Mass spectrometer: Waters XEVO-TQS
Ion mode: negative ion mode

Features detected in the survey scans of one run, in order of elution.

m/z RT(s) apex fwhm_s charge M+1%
135.655 129 1.3e6 29 - -
479.427 129 1.2e6 40 - -
118.817 129 1.1e6 29 - -
135.719 132 1.4e6 32 - -
156.591 134 1.6e6 55 - -
284.182 134 1.5e6 18 - -
249.100 134 1.3e6 21 - -
118.945 134 1.0e6 32 - -
241.162 137 1.5e6 18 - -
265.233 137 1.3e6 18 - -
269.266 140 1.4e6 53 - -
283.862 140 1.3e6 45 - -
367.147 140 1.1e6 16 - -
118.881 142 1.6e6 40 - -
119.073 142 1.2e6 42 - -
161.136 142 1.2e6 26 - -
232.647 142 1.2e6 42 - -
498.247 142 1.1e6 18 - -
181.239 142 1.1e6 24 - -
187.065 142 1.0e6 21 - -
151.789 145 1.6e6 29 - -
121.058 145 1.6e6 34 - -
283.798 145 1.5e6 26 - -
477.635 145 1.3e6 29 - -
146.411 145 9.3e5 24 - -
187.001 148 1.6e6 21 - -
121.250 148 1.4e6 40 - -
200.958 148 1.4e6 53 - -
126.052 148 1.2e6 29 - -
168.691 150 1.7e6 58 - -
172.340 150 1.7e6 66 - -
117.089 150 1.6e6 26 - -
156.911 150 1.5e6 29 - -
232.775 150 1.4e6 26 - -
217.923 150 1.1e6 29 - -
281.109 153 1.6e6 37 - -
171.380 153 1.4e6 16 - -
267.218 153 1.3e6 34 - -
125.732 156 1.1e6 13 - -
168.499 156 1.0e6 24 - -
